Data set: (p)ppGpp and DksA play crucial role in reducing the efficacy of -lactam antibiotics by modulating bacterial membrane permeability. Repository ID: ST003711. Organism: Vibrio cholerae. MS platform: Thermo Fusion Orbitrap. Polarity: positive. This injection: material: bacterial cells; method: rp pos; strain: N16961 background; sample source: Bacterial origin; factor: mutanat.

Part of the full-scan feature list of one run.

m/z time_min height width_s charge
355.282 9.14 5.3e3 16 -
157.084 9.17 3.2e4 224 -
163.039 9.17 2.9e4 9 -
279.120 9.17 2.7e4 9 -
225.148 9.17 2.2e4 7 -
181.050 9.17 2.1e4 11 -
257.078 9.17 1.3e4 25 -
442.301 9.17 1.1e4 82 -
237.149 9.17 1.1e4 16 -
288.181 9.17 1.1e4 11 -
335.184 9.17 1.1e4 7 -
175.133 9.17 7.8e3 105 -
207.063 9.17 7.3e3 36 -
457.350 9.17 6.1e3 14 -
175.112 9.17 6.1e3 25 -
164.136 9.17 5.3e3 14 -
217.216 9.17 4.8e3 21 -
191.164 9.20 3.1e4 7 -
150.113 9.20 3.0e4 71 -
401.160 9.20 2.6e4 12 -
193.122 9.20 2.4e4 27 -
115.112 9.20 2.2e4 16 -
251.128 9.20 2.0e4 9 -
309.131 9.20 1.7e4 11 -
452.277 9.20 1.4e4 14 -
282.279 9.20 6.8e3 25 -
209.115 9.23 3.4e4 11 -
191.972 9.23 1.3e4 144 -
215.104 9.23 1.2e4 14 -
233.117 9.23 1.1e4 11 -
341.266 9.23 9.5e3 66 -
302.144 9.23 8.7e3 89 -
142.949 9.23 7.4e3 122 -
329.173 9.23 7.3e3 12 -
171.102 9.23 6.1e3 7 -
425.157 9.26 3.3e4 12 -
243.195 9.26 2.3e4 7 -
283.118 9.26 2.3e4 14 -
305.136 9.26 1.8e4 16 -
299.125 9.26 1.5e4 20 -
229.180 9.26 8.9e3 14 -
320.295 9.26 7.6e3 9 -
249.149 9.29 2.7e4 14 -
279.093 9.29 2.4e4 21 -
121.101 9.29 1.4e4 18 -
231.099 9.29 1.3e4 5 -
243.136 9.29 1.3e4 12 -
185.096 9.29 1.3e4 9 -
162.974 9.29 9.9e3 67 -
241.180 9.29 8.9e3 32 -
315.157 9.29 7.4e3 32 -
245.115 9.32 3.4e4 7 -
261.146 9.32 3.1e4 9 -
205.122 9.35 1.8e4 39 -
207.138 9.35 1.2e4 20 -
478.368 9.35 9.7e3 14 -
174.128 9.35 7.4e3 167 -
339.345 9.35 6.7e3 9 -
771.515 9.35 5.5e3 14 -
225.149 9.38 3.1e4 18 -
177.127 9.38 2.5e4 11 -
372.319 9.38 1.2e4 66 -
131.961 9.38 1.1e4 131 -
263.164 9.38 1.0e4 27 -
214.253 9.43 3.1e4 7 -
291.194 9.43 3.0e4 7 -
659.480 9.43 1.5e4 7 -
539.335 9.47 2.8e4 7 -
437.312 9.47 1.9e4 7 -
69.070 9.47 1.5e4 291 -
329.005 9.47 1.5e4 7 -
109.076 9.47 9.5e3 245 -
87.044 9.49 2.6e4 9 -
186.222 9.49 2.6e4 5 -
235.133 9.49 2.5e4 12 -
341.316 9.52 2.9e4 7 -
257.115 9.52 2.7e4 18 -
165.127 9.52 2.1e4 25 -
263.056 9.52 1.9e4 12 -
167.143 9.52 1.3e4 163 -
233.152 9.52 1.2e4 12 -
175.112 9.55 3.2e4 12 -
237.185 9.55 1.6e4 28 -
332.280 9.55 1.3e4 14 -
120.981 9.55 1.2e4 11 -
245.079 9.55 1.1e4 14 -
147.120 9.55 1.0e4 57 -
501.376 9.58 9.4e3 12 -
233.077 9.58 8.3e3 12 -
247.227 9.58 7.3e3 11 -
407.302 9.61 3.3e4 7 -
206.102 9.61 1.6e4 73 -
259.130 9.61 1.4e4 9 -
227.164 9.61 1.3e4 30 -
193.122 9.61 1.3e4 18 -
303.289 9.61 1.3e4 12 -
540.447 9.61 1.1e4 9 -
201.127 9.64 3.5e4 7 -
325.271 9.64 2.1e4 12 -
141.091 9.64 1.3e4 28 -
